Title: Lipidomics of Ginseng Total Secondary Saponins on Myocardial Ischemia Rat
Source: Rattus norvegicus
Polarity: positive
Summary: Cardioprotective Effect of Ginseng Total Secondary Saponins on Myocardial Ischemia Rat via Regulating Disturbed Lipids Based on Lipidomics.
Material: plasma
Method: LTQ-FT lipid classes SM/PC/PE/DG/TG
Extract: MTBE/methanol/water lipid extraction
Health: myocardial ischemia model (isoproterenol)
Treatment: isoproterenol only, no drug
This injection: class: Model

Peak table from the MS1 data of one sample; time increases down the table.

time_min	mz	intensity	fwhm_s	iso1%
3.15	588.410	3.6e3	10	-
3.26	566.428	2.4e3	11	-
3.28	696.538	6.3e3	4	-
3.28	724.569	2.7e3	7	-
3.35	809.623	2.7e3	4	-
3.37	792.596	6.7e3	7	-
3.44	927.663	5.2e3	4	-
4.50	702.497	3.1e3	17	-
4.52	815.581	2.3e3	4	-
4.83	588.410	2.8e3	10	-
5.00	792.595	6.8e3	7	-
5.20	566.428	1.8e3	14	-
5.36	815.582	4.7e3	5	-
5.66	792.595	3.8e3	11	-
5.66	696.538	2.0e3	14	-
5.82	566.428	1.2e3	16	-
6.42	696.538	2.2e3	12	-
6.44	792.596	3.8e3	7	53
6.79	703.499	1.9e3	4	-
6.91	495.236	3.6e3	4	-
7.28	512.335	2.9e3	6	-
7.29	595.164	2.0e3	16	-
7.31	927.663	5.1e3	6	-
7.33	703.500	3.9e3	20	-
7.37	588.410	4.9e3	35	38
7.38	638.330	3.2e3	4	-
7.42	496.340	3.6e3	5	-
7.49	793.599	6.6e3	11	-
7.49	696.538	4.0e3	22	-
7.56	816.585	4.0e3	11	-
7.71	544.363	6.2e3	7	-
7.92	594.160	3.7e3	6	-
7.93	809.622	6.1e3	9	-
7.93	566.428	4.6e3	6	-
8.24	809.622	5.9e3	4	-
8.37	522.393	6.8e3	5	-
8.38	522.330	6.7e3	7	-
8.38	522.376	6.7e3	6	-
8.38	522.384	5.0e3	5	-
8.38	511.319	2.9e3	8	-
8.46	809.622	5.4e3	7	-
8.59	927.661	5.2e3	4	-
8.63	510.376	1.8e3	9	-
8.71	588.409	5.6e3	33	37
8.71	506.361	5.0e3	5	-
8.71	816.584	2.7e3	10	-
8.89	566.428	6.4e3	11	-
8.90	809.621	6.2e3	10	-
9.03	816.584	2.6e3	5	-
9.51	604.337	6.4e3	7	-
9.51	567.375	3.0e3	4	-
9.68	525.374	4.0e3	7	-
9.73	496.339	6.5e3	16	-
9.77	681.517	3.6e3	11	-
9.99	589.413	3.4e3	15	-
10.11	920.689	4.6e3	7	-
10.20	616.394	5.6e3	4	-
10.23	927.660	6.7e3	7	-
10.23	717.466	5.9e3	6	-
10.37	749.447	4.7e3	5	-
10.73	570.400	3.9e3	5	-
10.75	594.160	3.0e3	12	-
10.75	810.624	1.7e3	4	-
10.77	816.585	2.0e3	5	-
10.78	993.749	3.3e3	5	-
10.95	470.420	3.2e3	7	-
11.01	454.284	4.0e3	7	-
11.05	401.771	6.7e3	5	-
11.18	441.189	5.1e3	9	-
11.23	697.540	3.6e3	4	-
11.29	817.559	6.1e3	6	-
11.32	703.500	3.9e3	12	-
11.39	624.447	3.3e3	5	-
11.44	681.518	3.6e3	10	-
11.46	447.344	3.6e3	18	-
11.47	425.196	1.9e3	10	-
11.51	719.569	5.9e3	5	-
11.52	414.270	5.1e3	16	-
11.56	810.626	3.5e3	6	-
13.90	809.586	5.8e3	7	-
13.96	749.533	6.1e3	6	-
16.25	874.750	5.8e3	4	-
16.65	902.739	5.6e3	6	-
17.28	703.575	5.8e3	7	-
17.30	679.490	4.8e3	10	-
17.37	875.813	6.4e3	17	-
17.50	717.465	6.8e3	12	-
17.61	794.602	6.8e3	7	-
17.64	806.570	6.4e3	9	-
17.65	566.382	6.8e3	13	-
17.67	810.626	5.7e3	15	-
17.69	899.791	6.6e3	4	-
17.72	879.823	4.3e3	7	-
17.84	816.585	5.7e3	5	-
17.98	762.526	5.6e3	6	-
18.17	946.786	6.8e3	13	-
18.23	589.414	6.3e3	4	-
18.23	894.752	5.9e3	7	-
18.45	810.626	5.7e3	26	-
18.47	679.490	5.9e3	5	-
18.62	749.534	3.6e3	4	-
18.83	803.543	6.3e3	14	-
19.02	902.819	5.1e3	16	-
19.06	944.770	5.9e3	9	-
19.08	690.618	5.4e3	24	-
19.09	815.702	6.4e3	8	-
19.13	876.788	4.0e3	7	-
19.28	749.534	4.8e3	10	-
19.50	760.586	4.9e3	14	-
19.55	834.600	5.4e3	10	-
19.61	813.685	4.8e3	8	-
19.71	740.520	5.1e3	10	-
19.72	679.489	3.3e3	7	-
19.82	900.803	6.0e3	7	-
19.82	848.769	5.3e3	6	-
19.83	834.600	5.2e3	9	-
19.88	762.528	6.4e3	9	-
19.99	899.789	5.9e3	8	-
19.99	690.617	5.4e3	10	-
20.01	834.601	4.7e3	6	-
20.07	771.514	3.9e3	5	-
20.12	589.413	6.3e3	24	-
20.13	429.240	6.8e3	12	-
20.13	680.475	4.7e3	7	-
20.13	815.494	4.6e3	10	-
20.18	622.577	5.2e3	5	-
20.24	834.601	5.3e3	8	-
20.43	810.626	6.1e3	87	-
20.45	762.527	5.1e3	4	-
20.46	760.586	6.0e3	10	-
20.46	924.802	5.3e3	7	-
20.48	834.602	6.3e3	6	-
20.48	589.413	5.6e3	10	-
20.50	813.682	5.1e3	7	-
20.53	454.293	3.3e3	6	-
20.54	995.972	5.5e3	13	-
20.54	679.490	3.8e3	9	-
20.62	900.807	3.9e3	6	-
20.72	566.382	5.1e3	25	-
20.81	703.499	6.0e3	30	-
20.83	403.232	5.2e3	24	-
21.06	454.293	6.1e3	9	-
21.10	804.548	5.1e3	10	-
21.13	690.619	4.9e3	7	-
21.13	566.382	4.5e3	15	-
21.17	783.572	6.8e3	22	-
21.25	848.771	6.8e3	14	-
21.27	899.789	4.0e3	8	-
21.32	897.772	5.5e3	6	-
21.40	679.489	4.9e3	23	-
21.63	703.500	6.6e3	16	-
21.66	783.572	6.2e3	14	-
21.66	454.293	5.7e3	23	-
21.73	679.488	3.6e3	16	-
21.76	429.240	6.6e3	19	-
21.79	944.769	4.0e3	7	-
21.85	900.801	5.6e3	9	-
21.89	927.663	4.4e3	10	-
21.90	566.382	6.5e3	10	-
21.93	403.233	5.5e3	15	-
21.95	703.501	6.1e3	9	-
21.96	589.413	6.6e3	43	-
22.01	897.774	6.8e3	23	-
22.06	454.293	5.4e3	10	-
22.07	679.491	4.8e3	5	-
22.22	749.532	5.7e3	8	-
22.22	899.790	5.2e3	23	-
22.23	762.528	3.3e3	11	-
22.30	897.772	6.1e3	9	-
22.31	813.684	4.9e3	9	-
22.33	877.806	6.5e3	14	-
22.34	898.786	6.6e3	12	-
22.38	589.413	4.8e3	6	-
22.38	720.544	4.5e3	8	-
22.41	454.293	4.0e3	7	-
22.47	848.771	5.2e3	5	-
22.47	679.489	2.9e3	10	-
22.49	749.532	6.0e3	14	-
22.50	807.572	3.7e3	6	-
22.52	740.520	5.7e3	15	-
22.55	703.500	5.8e3	20	-
22.66	475.326	4.5e3	9	-
22.71	454.293	6.8e3	8	-
22.71	749.532	4.4e3	10	-
22.72	740.520	5.5e3	12	-
22.72	429.240	4.5e3	10	-
22.82	679.489	3.8e3	8	-
22.85	813.685	5.7e3	12	-
22.85	429.240	5.2e3	6	-
22.88	589.413	5.8e3	13	-
22.90	783.572	6.0e3	9	-
22.94	454.293	5.1e3	10	-
22.96	760.586	5.8e3	27	-
22.98	679.489	4.5e3	10	-
23.13	717.466	4.7e3	12	-
23.15	783.573	5.8e3	24	-
23.15	454.293	5.8e3	9	-
23.17	429.240	4.9e3	14	-
23.20	426.218	3.9e3	4	-
23.21	589.413	5.1e3	12	-
23.25	679.490	5.1e3	10	-
23.28	848.770	4.7e3	11	-
23.44	923.789	5.4e3	8	-
23.47	403.233	6.2e3	10	-
23.47	899.791	5.6e3	9	-
23.47	806.568	4.7e3	4	-
23.56	429.240	5.6e3	18	-
23.69	900.803	4.7e3	14	-
23.71	454.293	4.2e3	12	-
23.78	783.572	6.5e3	12	-
23.80	475.326	4.6e3	7	-
23.86	589.413	5.3e3	10	-
